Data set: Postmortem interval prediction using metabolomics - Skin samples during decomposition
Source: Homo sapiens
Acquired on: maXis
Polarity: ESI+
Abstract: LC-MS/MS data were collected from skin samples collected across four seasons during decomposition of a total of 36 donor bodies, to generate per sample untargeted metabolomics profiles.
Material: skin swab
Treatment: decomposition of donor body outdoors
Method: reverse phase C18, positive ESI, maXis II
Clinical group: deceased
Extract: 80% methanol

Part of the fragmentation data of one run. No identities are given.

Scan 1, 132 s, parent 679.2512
Ion m/z	Relative intensity
365.1379	1.00
337.1039	0.49
366.1386	0.22
338.1064	0.07
366.0923	0.04
337.0406	0.04
210.0815	0.04
367.1350	0.03
185.0781	0.02
309.1520	0.02
367.1593	0.02
233.0821	0.02
375.0968	0.02
365.2567	0.02
157.0897	0.02
288.9929	0.02
338.0248	0.02
481.3199	0.02

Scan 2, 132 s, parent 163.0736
Ion m/z	Relative intensity
163.0734	1.00
105.0344	0.18
109.1055	0.12
106.0307	0.09
153.0904	0.08
117.0497	0.03

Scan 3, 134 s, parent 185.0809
Ion m/z	Relative intensity
185.0775	1.00
153.0511	0.43
167.0672	0.09
169.0845	0.09
125.0542	0.07
141.0497	0.07
94.0241	0.07
154.0614	0.06
121.0613	0.06
99.0409	0.06
151.0775	0.06
95.0000	0.05
139.1119	0.03

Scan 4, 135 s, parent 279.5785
Ion m/z	Relative intensity
185.0810	1.00
263.0905	0.56
219.0497	0.28
153.0550	0.25
219.0989	0.25
263.0516	0.23
202.0075	0.23
261.0208	0.23
268.0728	0.23
230.0551	0.22
237.0349	0.22
253.1077	0.21
207.0136	0.20
251.0952	0.20
259.0661	0.19
159.0844	0.19
191.0720	0.19
98.9765	0.18

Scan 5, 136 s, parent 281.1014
Ion m/z	Relative intensity
263.1050	1.00
185.0815	0.80
247.2499	0.51
182.0613	0.41
170.9815	0.40
171.0012	0.38
213.0564	0.38
272.0075	0.37
167.0700	0.37
134.0884	0.35
147.1218	0.35
264.0953	0.35
221.0512	0.34
221.0917	0.33
99.0415	0.32
264.1334	0.31
277.0574	0.31
197.0822	0.30

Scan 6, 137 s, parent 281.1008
Ion m/z	Relative intensity
185.0674	1.00
170.0780	0.94
265.2588	0.88
179.0574	0.78
143.1067	0.74
263.0877	0.69
95.0518	0.68
147.0454	0.68
121.1063	0.67
178.9758	0.67
213.0389	0.66
247.2514	0.63
265.0198	0.63
197.1664	0.62
199.1833	0.62
215.0246	0.60
207.1081	0.59
90.9388	0.56

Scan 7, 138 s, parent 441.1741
Ion m/z	Relative intensity
441.1724	1.00
233.0800	0.17
267.1104	0.05
201.0398	0.04
225.0945	0.04
113.0311	0.03
268.0758	0.03
241.1410	0.03
251.1257	0.03
275.0498	0.03
239.1209	0.03
259.0633	0.02
283.1504	0.02
339.2282	0.02
258.0804	0.02
257.0544	0.02
309.1617	0.02
215.1237	0.02

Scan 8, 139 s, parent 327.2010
Ion m/z	Relative intensity
325.1576	1.00
133.0837	0.68
325.1857	0.58
309.1198	0.39
217.0919	0.34
325.2124	0.34
239.1540	0.33
214.0022	0.33
177.1150	0.31
262.0968	0.31
209.1054	0.30
109.0608	0.29
255.1474	0.29
309.1816	0.29
107.0466	0.28
187.0914	0.28
178.0819	0.27
274.9792	0.27

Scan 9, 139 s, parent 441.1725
Ion m/z	Relative intensity
233.0732	1.00
200.0335	0.24
251.1331	0.23
223.0454	0.22
255.1630	0.20
124.0431	0.19
281.1364	0.19
267.1382	0.19
249.1094	0.19
265.1004	0.19
315.0768	0.18
333.2013	0.18
193.1274	0.18
239.0797	0.18
279.1330	0.18
251.0901	0.17
278.1173	0.17
307.0891	0.16

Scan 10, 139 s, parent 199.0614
Ion m/z	Relative intensity
199.0650	1.00
155.0743	0.69
173.0818	0.42
140.0443	0.38
181.0515	0.25
145.1014	0.18
193.0390	0.18
164.0813	0.16
135.0829	0.14
181.1255	0.13
139.0636	0.11
140.0089	0.10
163.0729	0.10
153.0940	0.10
183.1159	0.10
166.0034	0.10
156.0708	0.09
183.1444	0.09

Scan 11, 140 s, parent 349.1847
Ion m/z	Relative intensity
185.0779	1.00
315.1159	0.64
115.0767	0.38
113.0550	0.37
218.0661	0.36
186.0359	0.34
127.0424	0.34
347.1647	0.32
179.1050	0.31
99.0482	0.31
233.1590	0.30
211.0478	0.30
186.0862	0.29
179.0577	0.29
228.9925	0.29
146.0439	0.28
266.1479	0.28
173.0498	0.27

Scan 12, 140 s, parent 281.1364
Ion m/z	Relative intensity
265.1381	1.00
265.2529	0.99
170.9933	0.77
153.1295	0.72
114.0638	0.70
105.0390	0.65
242.9946	0.60
191.1834	0.54
95.0529	0.50
185.0802	0.49
189.0494	0.49
245.2194	0.49
247.1217	0.49
251.0906	0.48
279.0750	0.48
175.1137	0.47
263.2302	0.46
151.0745	0.44

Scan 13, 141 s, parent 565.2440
Ion m/z	Relative intensity
251.1247	1.00
252.1284	0.13
337.1021	0.10
365.1428	0.05
323.1526	0.05
337.0446	0.04
251.0280	0.04
339.1032	0.04
435.1342	0.03
303.0869	0.03
338.0949	0.03
253.1290	0.03
338.1237	0.03
432.1166	0.03
308.0705	0.03
325.1494	0.03
215.0527	0.02
232.0992	0.02

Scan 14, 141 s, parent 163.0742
Ion m/z	Relative intensity
163.0732	1.00
135.0846	0.14
131.0545	0.13
105.0105	0.12
142.0585	0.08

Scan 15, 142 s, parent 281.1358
Ion m/z	Relative intensity
281.1322	1.00
185.0118	0.27
139.1095	0.18
207.0975	0.15
170.0762	0.14
247.2416	0.14
219.0969	0.13
140.9801	0.13
241.0113	0.13
153.1249	0.13
243.0700	0.11
264.0659	0.10
129.1217	0.10
207.1797	0.10
112.0862	0.09
133.0717	0.09
153.0929	0.09
201.1248	0.09

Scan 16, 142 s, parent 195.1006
Ion m/z	Relative intensity
195.0985	1.00
179.0520	0.30
166.1222	0.28
137.0078	0.26
167.0636	0.23
139.0409	0.22
154.0518	0.21
177.0928	0.21
163.0768	0.20
179.0934	0.13

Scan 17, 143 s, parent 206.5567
Ion m/z	Relative intensity
95.0842	1.00
141.0900	0.83
159.0824	0.81
123.0787	0.72
167.0570	0.72
151.0853	0.71
187.1006	0.70
105.0348	0.69
187.1354	0.67
179.0078	0.63
119.0807	0.62
197.0802	0.62
123.0274	0.55
189.0878	0.54
95.0507	0.53
187.9979	0.52
138.0574	0.42
188.0894	0.41

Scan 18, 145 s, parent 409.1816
Ion m/z	Relative intensity
409.1791	1.00
209.0786	0.17
223.0970	0.08
261.0672	0.06
210.0716	0.04
407.1983	0.03
407.1252	0.03
237.1108	0.03
286.1089	0.03
225.1026	0.03
215.0565	0.03
407.1689	0.03
209.1416	0.02
239.1311	0.02
145.0738	0.02
349.1802	0.02
233.0858	0.02
208.1063	0.02

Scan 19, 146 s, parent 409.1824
Ion m/z	Relative intensity
409.1806	1.00
106.0303	0.13
250.0729	0.11
407.1782	0.10
265.1389	0.10
223.0890	0.09
248.0188	0.08
218.1115	0.07
273.0608	0.07
210.0931	0.06
165.0864	0.06
220.1421	0.06
185.0803	0.06
151.0934	0.06
237.1225	0.06
293.1554	0.06
251.1232	0.06
207.0584	0.06

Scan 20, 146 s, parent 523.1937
Ion m/z	Relative intensity
337.1056	1.00
283.1534	0.32
338.1119	0.32
265.1159	0.15
337.0466	0.13
339.1093	0.11
181.0883	0.10
281.1409	0.08
311.2673	0.08
365.1522	0.08
265.1494	0.08
447.1758	0.07
213.0281	0.07
391.1422	0.07
470.0741	0.07
307.1087	0.07
339.9555	0.06
322.9381	0.06

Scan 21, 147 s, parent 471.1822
Ion m/z	Relative intensity
471.1768	1.00
261.1082	0.30
283.1502	0.29
234.0804	0.23
233.0768	0.18
185.0411	0.15
243.0863	0.14
469.1852	0.14
235.0895	0.13
262.1119	0.13
441.1608	0.11
209.0752	0.09
399.0607	0.09
297.1345	0.07
177.0615	0.07
259.0503	0.07
179.0772	0.07
351.0468	0.07

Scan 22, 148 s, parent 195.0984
Ion m/z	Relative intensity
195.0947	1.00
193.0415	0.11
137.0605	0.10
136.0721	0.09
167.0609	0.08
135.0408	0.08
93.0732	0.07
178.1237	0.07

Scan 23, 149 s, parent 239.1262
Ion m/z	Relative intensity
239.1238	1.00
105.0369	0.49
163.0837	0.41
223.1337	0.33
209.0847	0.26
117.0744	0.24
155.0992	0.21
205.1200	0.21
135.0630	0.20
164.0694	0.20
117.0926	0.19
153.0917	0.18
98.0666	0.17
223.0784	0.16
163.0516	0.15
193.0182	0.15
141.0771	0.13
232.9616	0.12

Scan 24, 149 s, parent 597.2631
Ion m/z	Relative intensity
283.1523	1.00
337.1000	0.31
281.1335	0.26
265.1383	0.13
284.1559	0.12
338.1101	0.12
283.0930	0.09
282.1369	0.08
281.1010	0.08
287.1436	0.05
353.1531	0.05
253.1457	0.05
251.1321	0.04
281.0688	0.04
267.1255	0.04
283.0465	0.04
444.1509	0.03
365.1371	0.03

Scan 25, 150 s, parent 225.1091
Ion m/z	Relative intensity
225.1096	1.00
169.1199	0.12
179.1560	0.12
207.1366	0.12
155.1040	0.10
100.0728	0.09
165.0808	0.09
135.1211	0.08
191.1496	0.08
99.0449	0.08
85.0310	0.07
206.0796	0.07
111.0529	0.07
215.0102	0.07
150.1071	0.06
189.0949	0.06
209.1291	0.03
143.0878	0.03

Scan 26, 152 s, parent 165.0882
Ion m/z	Relative intensity
165.0886	1.00
105.0317	0.11
143.9907	0.08
138.9917	0.07
163.0295	0.05
125.9755	0.04

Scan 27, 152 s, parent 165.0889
Ion m/z	Relative intensity
165.0865	1.00
105.0353	0.12
147.0802	0.08
163.0332	0.07
125.9925	0.05
145.0171	0.04

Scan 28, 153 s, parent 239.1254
Ion m/z	Relative intensity
163.0753	1.00
163.0463	0.21
221.0769	0.16
97.0549	0.15
111.0599	0.15
221.1525	0.15
175.0927	0.15
223.0532	0.14
105.0239	0.14
95.0805	0.14
141.0903	0.13
99.0482	0.13
153.0928	0.13
221.2170	0.13
117.0897	0.12
227.1164	0.10
221.1266	0.10
91.0567	0.09

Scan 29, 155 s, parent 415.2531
Ion m/z	Relative intensity
133.0862	1.00
413.2109	0.67
177.1174	0.49
233.0739	0.33
225.1135	0.20
89.0539	0.19
133.0580	0.18
254.0831	0.16
324.1624	0.16
327.1929	0.16
275.0954	0.15
167.0704	0.15
239.1437	0.14
299.0689	0.14
328.2128	0.13
107.0721	0.13
176.0738	0.13
305.0421	0.13

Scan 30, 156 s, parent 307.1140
Ion m/z	Relative intensity
307.1124	1.00
305.1400	0.37
263.1581	0.29
99.0460	0.27
291.1451	0.25
289.1510	0.21
289.2750	0.19
132.1067	0.18
287.1335	0.18
169.0768	0.18
205.1104	0.18
251.1832	0.17
178.9872	0.17
233.1578	0.16
243.0809	0.16
177.0699	0.15
212.9714	0.15
209.1119	0.15

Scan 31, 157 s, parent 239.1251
Ion m/z	Relative intensity
239.1232	1.00
163.0774	0.83
179.0659	0.13
117.0899	0.10
211.0005	0.09
162.0710	0.09
111.0824	0.08
128.0516	0.07
141.0941	0.06
221.0856	0.06
173.0759	0.06
193.0589	0.06
223.0584	0.06
162.0846	0.06
208.0409	0.06
220.0771	0.06
222.1693	0.06
237.0686	0.06

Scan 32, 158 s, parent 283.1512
Ion m/z	Relative intensity
283.1477	1.00
265.1392	0.20
281.1396	0.17
231.0536	0.09
266.1450	0.07
175.0959	0.05
167.1360	0.05
267.1557	0.05
281.1076	0.05
194.0688	0.05
263.1166	0.04
133.0881	0.04
249.1492	0.04
97.0984	0.04
157.0926	0.03
195.0849	0.03
111.1088	0.03
247.2184	0.03

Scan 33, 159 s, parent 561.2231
Ion m/z	Relative intensity
387.1307	1.00
249.0662	0.25
337.1076	0.23
213.0457	0.16
231.0541	0.11
388.0971	0.10
389.1489	0.08
388.1363	0.07
387.0378	0.07
388.0554	0.07
289.0655	0.06
233.0636	0.06
195.0390	0.05
365.0889	0.05
181.0942	0.05
365.1320	0.05
338.1077	0.05
97.0575	0.05

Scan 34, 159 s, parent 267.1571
Ion m/z	Relative intensity
267.1556	1.00
249.1140	0.25
207.1015	0.12
195.0984	0.10
247.2000	0.10
249.1429	0.10
250.1163	0.09
179.0849	0.09
181.0836	0.09
250.1906	0.09
105.0349	0.09
207.0644	0.08
127.1109	0.08
221.1157	0.08
249.0808	0.08
109.0668	0.07
181.1215	0.07
203.0574	0.07

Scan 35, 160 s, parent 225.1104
Ion m/z	Relative intensity
225.1090	1.00
209.1515	0.25
121.0239	0.08
156.0840	0.07
99.0470	0.07
107.0820	0.06
161.1329	0.06
161.1044	0.05
165.0476	0.05
125.0972	0.05
193.0200	0.05
189.1255	0.05
191.1445	0.05
207.1365	0.05
141.0885	0.05
119.0863	0.05
151.1052	0.04
167.1086	0.04

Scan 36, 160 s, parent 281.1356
Ion m/z	Relative intensity
281.1339	1.00
263.1243	0.12
265.1394	0.07
139.0500	0.06
279.0885	0.06
208.9891	0.06
247.0891	0.05
121.0994	0.05
187.1101	0.05
95.0395	0.05
225.0708	0.05
105.0336	0.05
210.0858	0.05
85.0697	0.05
177.0927	0.05
265.1823	0.05
265.2500	0.05
95.0874	0.04

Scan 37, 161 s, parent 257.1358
Ion m/z	Relative intensity
257.1343	1.00
239.1362	0.18
123.0444	0.15
109.0714	0.15
165.0892	0.14
239.1145	0.12
179.0015	0.12
181.1200	0.12
241.1511	0.11
205.1259	0.10
197.0182	0.10
233.0482	0.10
95.0481	0.10
179.0515	0.10
179.1114	0.09
234.0499	0.09
117.0910	0.09
123.0608	0.09

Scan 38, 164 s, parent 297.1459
Ion m/z	Relative intensity
279.1336	1.00
211.0681	0.59
225.0890	0.25
295.1543	0.22
217.0896	0.19
167.0714	0.19
281.1632	0.18
199.0730	0.17
257.2266	0.17
161.0899	0.17
237.0907	0.16
280.1371	0.15
280.2029	0.13
195.1428	0.12
277.1800	0.12
295.0758	0.12
123.0479	0.12
190.1365	0.12

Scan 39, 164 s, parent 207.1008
Ion m/z	Relative intensity
107.0582	1.00
113.0968	0.96
90.9446	0.69
173.1281	0.52
161.0701	0.49

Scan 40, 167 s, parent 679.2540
Ion m/z	Relative intensity
365.1353	1.00
337.1071	0.39
366.1375	0.13
338.0994	0.09
367.2076	0.06
335.1338	0.06
367.1335	0.05
351.1683	0.04
363.1402	0.04
327.0638	0.03
413.1531	0.03
381.1985	0.03
339.1112	0.03
351.1076	0.03
341.1848	0.02
279.7002	0.02
365.0444	0.02
231.0923	0.02

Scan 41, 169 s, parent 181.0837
Ion m/z	Relative intensity
121.1043	1.00
115.9824	0.41
163.0681	0.34
125.0643	0.33
163.1200	0.32
166.0266	0.31
140.0591	0.29
93.0601	0.29
165.0813	0.28
153.0906	0.24
171.0534	0.23
172.0651	0.20
82.0000	0.09

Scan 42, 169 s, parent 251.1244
Ion m/z	Relative intensity
251.1244	1.00
249.1140	0.02
99.0097	0.02
157.0629	0.02
231.0644	0.02
125.1005	0.02
220.0985	0.02
133.0468	0.01
163.0736	0.01
223.0686	0.01
205.0914	0.01
235.1326	0.01
135.0580	0.01
172.0849	0.01
199.0297	0.01
122.0902	0.01
193.0851	0.01
188.0734	0.01

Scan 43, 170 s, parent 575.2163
Ion m/z	Relative intensity
575.2090	1.00
365.1353	0.34
337.1022	0.24
261.1108	0.14
366.1414	0.06
338.1135	0.05
249.1005	0.04
367.1635	0.03
307.1469	0.02
265.0926	0.02
233.0806	0.02
283.1542	0.02
265.1179	0.02
365.0679	0.02
291.1224	0.02
197.0793	0.02
215.1012	0.02
443.1132	0.02

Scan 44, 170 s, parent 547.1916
Ion m/z	Relative intensity
337.1013	1.00
233.0742	0.14
338.0986	0.13
307.1554	0.11
284.1562	0.09
365.1268	0.08
323.1512	0.08
337.0347	0.07
335.1343	0.07
545.2233	0.06
133.0869	0.06
545.1858	0.05
237.1435	0.05
333.1317	0.05
251.1188	0.04
338.0544	0.04
265.0969	0.04
460.2990	0.04

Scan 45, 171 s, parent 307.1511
Ion m/z	Relative intensity
307.1517	1.00
289.1657	0.14
139.0771	0.13
284.1314	0.11
265.1271	0.08
109.0660	0.08
249.1023	0.08
225.1614	0.08
206.1283	0.07
167.0653	0.07
228.0925	0.07
249.0359	0.07
250.1204	0.07
305.1338	0.06
189.0013	0.06
288.1941	0.06
283.0644	0.06
289.1335	0.06

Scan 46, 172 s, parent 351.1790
Ion m/z	Relative intensity
207.0598	1.00
349.1439	0.43
181.0432	0.42
349.1118	0.38
277.1144	0.29
313.1717	0.29
181.0686	0.28
229.0778	0.27
292.0495	0.27
332.1182	0.27
237.0758	0.27
182.1201	0.26
302.1369	0.26
180.0718	0.25
212.9827	0.25
176.0622	0.25
265.0275	0.24
253.1784	0.23

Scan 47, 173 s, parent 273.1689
Ion m/z	Relative intensity
273.1677	1.00
225.0990	0.11
165.0934	0.09
133.0648	0.09
209.1664	0.09
237.1523	0.09
136.0921	0.09
271.1267	0.09
152.0433	0.08
227.0942	0.08
249.0391	0.08
258.1393	0.07
151.0763	0.07
178.0934	0.07
167.0758	0.06
105.0333	0.06
164.1023	0.06
254.1373	0.06

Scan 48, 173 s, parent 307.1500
Ion m/z	Relative intensity
307.1491	1.00
305.1418	0.16
291.1235	0.13
139.1027	0.07
123.0810	0.07
181.0488	0.06
151.0382	0.06
133.0661	0.05
161.0956	0.05
225.1517	0.05
253.1486	0.05
223.1040	0.05
287.2540	0.05
247.0975	0.05
167.0681	0.05
305.0016	0.05
269.0183	0.05
289.1721	0.05

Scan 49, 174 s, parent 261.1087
Ion m/z	Relative intensity
261.1058	1.00
227.1637	0.43
245.1362	0.33
209.1525	0.20
227.1311	0.13
243.1605	0.11
228.1658	0.10
127.1107	0.10
201.1192	0.08
207.1334	0.07
191.1400	0.07
189.1115	0.07
171.0930	0.07
95.0393	0.07
204.9494	0.06
228.1062	0.05
109.0649	0.05
225.0992	0.05

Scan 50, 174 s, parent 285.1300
Ion m/z	Relative intensity
285.1292	1.00
283.1423	0.28
249.1354	0.12
99.0483	0.12
267.1543	0.10
211.0876	0.09
238.1562	0.07
137.0949	0.07
165.0732	0.07
266.2579	0.06
185.1167	0.06
175.0478	0.06
109.0673	0.06
175.1556	0.06
257.0600	0.05
95.0496	0.05
197.0473	0.05
272.1391	0.05

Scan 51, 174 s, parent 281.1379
Ion m/z	Relative intensity
281.1373	1.00
123.0381	0.27
226.0815	0.26
279.1317	0.23
193.1232	0.20
265.1539	0.20
205.1395	0.19
107.0492	0.19
201.0992	0.16
109.0990	0.16
121.0668	0.16
145.0604	0.15
171.1302	0.15
237.0906	0.15
277.0955	0.14
183.0885	0.14
265.1133	0.14
233.0947	0.14

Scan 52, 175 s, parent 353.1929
Ion m/z	Relative intensity
353.1906	1.00
351.1803	0.40
185.1172	0.19
351.1418	0.11
185.1006	0.11
185.0783	0.10
273.1458	0.08
224.0620	0.08
258.0834	0.08
331.0371	0.07
229.1164	0.07
243.1065	0.07
319.1936	0.07
312.0980	0.07
225.0925	0.06
284.0894	0.06
123.0760	0.06
317.1411	0.06

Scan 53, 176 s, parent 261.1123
Ion m/z	Relative intensity
227.1633	1.00
209.1567	0.30
197.1185	0.26
228.1433	0.16
159.0860	0.15
109.0972	0.14
215.1185	0.12
143.0953	0.11
169.1285	0.11
168.1136	0.11
215.0142	0.10
196.0102	0.10
233.0386	0.09
256.0971	0.09
201.0940	0.09
227.0170	0.08
189.1076	0.08
196.9508	0.08

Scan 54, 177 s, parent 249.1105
Ion m/z	Relative intensity
159.0386	1.00
161.0513	0.93
149.0226	0.82
133.0478	0.81
105.0662	0.78
99.0810	0.70
109.0492	0.69
175.1321	0.69
174.1075	0.67
208.9822	0.67
219.0838	0.67
163.0692	0.65
153.0822	0.64
122.1050	0.62
213.0405	0.56
101.0601	0.53
197.0104	0.53
247.0083	0.51

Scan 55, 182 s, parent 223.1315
Ion m/z	Relative intensity
223.1345	1.00
207.1447	0.14
206.1033	0.09
165.1199	0.08
206.9637	0.08
135.0401	0.08
113.0612	0.07
209.0561	0.06
79.0535	0.06
155.1048	0.05

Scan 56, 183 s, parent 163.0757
Ion m/z	Relative intensity
163.0731	1.00
101.0936	0.22
107.0689	0.08

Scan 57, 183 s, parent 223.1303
Ion m/z	Relative intensity
207.0930	1.00
207.1449	0.76
165.0544	0.65
189.0961	0.61
161.0893	0.58
95.0802	0.57
123.0853	0.57
206.1175	0.54
205.0895	0.53
96.0574	0.50
145.0952	0.50
178.0759	0.50
194.1172	0.49
149.1002	0.48
99.0492	0.46
163.1301	0.46
165.0925	0.44
177.1335	0.44

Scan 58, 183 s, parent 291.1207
Ion m/z	Relative intensity
291.1183	1.00
101.0969	0.07
289.1058	0.04
271.0703	0.04
256.0967	0.04
284.0696	0.03
193.1267	0.03
185.0608	0.03
177.0871	0.03
194.0897	0.03
247.0469	0.03
249.0576	0.03
273.0752	0.03
149.0969	0.03
166.1392	0.03
227.1289	0.03
231.0666	0.03
127.0343	0.03

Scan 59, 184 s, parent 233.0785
Ion m/z	Relative intensity
233.0777	1.00
215.1226	0.10
173.0626	0.06
161.0967	0.05
133.0978	0.03
204.0403	0.03
204.0892	0.03
151.1015	0.03
203.0825	0.02
109.0930	0.02
105.0386	0.02
215.0153	0.02
216.1409	0.02
215.1652	0.02
188.0568	0.02
214.0880	0.02
223.1049	0.02
197.0991	0.02

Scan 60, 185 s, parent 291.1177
Ion m/z	Relative intensity
121.1020	1.00
276.9809	0.97
181.0886	0.90
263.0879	0.89
93.0732	0.80
98.9728	0.77
271.0565	0.77
289.1050	0.73
275.1109	0.72
289.0672	0.72
149.0660	0.62
245.1339	0.62
288.7261	0.56
238.0801	0.52
256.2029	0.51
133.0816	0.46
189.1060	0.45
274.3389	0.45

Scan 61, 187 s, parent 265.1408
Ion m/z	Relative intensity
265.1394	1.00
209.1173	0.07
249.1406	0.04
205.0825	0.04
107.0855	0.03
149.1433	0.02
159.0810	0.02
231.1423	0.02
223.1051	0.02
235.0843	0.02
173.0464	0.02
247.1151	0.02
173.0986	0.02
202.0637	0.01
165.0585	0.01
245.0618	0.01
139.1175	0.01
99.0398	0.01

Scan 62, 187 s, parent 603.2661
Ion m/z	Relative intensity
415.1544	1.00
395.2007	0.71
416.1700	0.37
227.0594	0.27
365.1359	0.23
245.0713	0.21
263.0827	0.20
307.1547	0.18
417.1705	0.16
415.0981	0.15
211.1687	0.13
261.1071	0.12
391.1678	0.12
337.1035	0.12
291.1159	0.10
246.0719	0.10
175.1480	0.10
293.1302	0.10

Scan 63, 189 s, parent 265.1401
Ion m/z	Relative intensity
265.1393	1.00
249.1121	0.04
249.1429	0.03
173.0598	0.02
209.1215	0.02
263.1256	0.02
207.1400	0.01
167.1041	0.01
205.0816	0.01
189.1303	0.01
209.0963	0.01
190.0658	0.01
231.0637	0.01
171.1129	0.01
203.0794	0.01
249.0337	0.01
159.1196	0.01
176.0667	0.01

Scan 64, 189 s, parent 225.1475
Ion m/z	Relative intensity
207.1347	1.00
225.1450	0.73
208.1424	0.14
137.0961	0.11
149.0970	0.09
209.1560	0.08
189.1192	0.07
163.1097	0.07
147.1154	0.07
165.1285	0.07
207.0893	0.06
191.1392	0.06
165.0916	0.05
99.0436	0.05
147.0608	0.05
97.0610	0.04
215.0747	0.04
181.1336	0.04

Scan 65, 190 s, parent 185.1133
Ion m/z	Relative intensity
185.1123	1.00
121.1062	0.11
167.1424	0.10
145.0952	0.08
99.0801	0.08
106.9023	0.08
169.1113	0.08
164.1194	0.07
105.9315	0.06
102.0521	0.06
163.1126	0.05
139.1176	0.05
147.0838	0.04
181.1051	0.04
181.1255	0.04
163.0936	0.04

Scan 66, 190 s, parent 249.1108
Ion m/z	Relative intensity
249.1078	1.00
189.0821	0.24
191.0916	0.24
240.0941	0.20
231.1941	0.19
233.1180	0.19
171.0731	0.18
230.1436	0.16
117.8478	0.16
163.0428	0.15
187.0693	0.15
119.0460	0.14
135.0455	0.14
159.1029	0.13
203.0981	0.13
231.1006	0.13
184.1203	0.12
189.0628	0.12

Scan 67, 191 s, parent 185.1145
Ion m/z	Relative intensity
185.1149	1.00
167.1433	0.54
99.0784	0.25
163.1189	0.12
139.0903	0.11
149.1367	0.11
96.0554	0.09
105.0302	0.08
181.1266	0.08
125.0966	0.08
167.1010	0.08
95.0858	0.08
169.0865	0.07
109.0676	0.07
97.0670	0.07
130.0510	0.07
107.0863	0.07
163.0326	0.07

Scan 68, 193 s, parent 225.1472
Ion m/z	Relative intensity
209.1534	1.00
191.1145	0.98
207.1323	0.82
209.0508	0.78
121.0964	0.70
133.1002	0.66
181.1149	0.62
159.1148	0.58
153.0956	0.52
180.0359	0.46
161.1419	0.44
189.1054	0.42
189.1214	0.41
208.1333	0.40
149.0966	0.39
159.9690	0.39
167.1326	0.39
95.0826	0.38

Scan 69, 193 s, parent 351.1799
Ion m/z	Relative intensity
351.1755	1.00
349.1645	0.12
349.2058	0.08
335.1825	0.06
349.1289	0.05
293.1346	0.04
293.1774	0.04
333.1615	0.04
349.1060	0.04
213.1268	0.04
204.0926	0.04
305.1316	0.03
195.1115	0.03
95.0895	0.03
259.1216	0.03
235.0901	0.02
151.1148	0.02
113.0977	0.02

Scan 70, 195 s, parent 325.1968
Ion m/z	Relative intensity
325.1972	1.00
323.1812	0.11
230.0739	0.07
323.1457	0.06
289.1406	0.06
253.0888	0.05
295.1038	0.05
307.1924	0.05
181.0449	0.04
267.0571	0.04
220.0320	0.04
97.0286	0.04
147.1070	0.04
247.1534	0.04
227.1138	0.03
223.0985	0.03
139.0785	0.03
183.0597	0.03

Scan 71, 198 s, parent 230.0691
Ion m/z	Relative intensity
105.0337	1.00
230.0692	0.69
215.0198	0.69
197.0111	0.35
178.9963	0.25
181.0413	0.20
150.0609	0.20
160.9923	0.16
212.0987	0.14
149.0497	0.13
106.0310	0.11
216.0224	0.10
213.0971	0.10
225.0690	0.10
207.0542	0.09
178.9727	0.08
89.0614	0.07
145.0155	0.07

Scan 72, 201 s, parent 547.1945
Ion m/z	Relative intensity
337.1039	1.00
338.1107	0.20
233.0771	0.19
335.1792	0.04
337.1628	0.03
339.1259	0.03
337.1959	0.02
339.0934	0.02
335.1490	0.02
181.0459	0.02
305.1341	0.02
545.2393	0.02
234.0758	0.02
336.1926	0.01
263.1275	0.01
281.1190	0.01
299.1424	0.01
307.1541	0.01

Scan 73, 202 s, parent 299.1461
Ion m/z	Relative intensity
299.1471	1.00
241.1470	0.13
141.0640	0.12
221.1552	0.11
297.1633	0.10
262.1571	0.10
240.1140	0.09
173.0515	0.09
177.0697	0.09
164.1319	0.09
283.1138	0.08
281.1367	0.08
227.1315	0.08
258.1606	0.07
99.0485	0.07
133.0558	0.07
297.1252	0.07
105.0694	0.07

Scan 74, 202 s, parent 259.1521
Ion m/z	Relative intensity
259.1490	1.00
147.1161	0.60
241.1380	0.58
243.1416	0.42
127.0829	0.41
187.1287	0.37
225.1505	0.37
157.0915	0.37
222.1421	0.35
215.0040	0.30
93.0612	0.28
95.0883	0.28
211.0644	0.26
105.0046	0.25
99.0798	0.25
117.0489	0.24
241.1709	0.24
105.0341	0.24
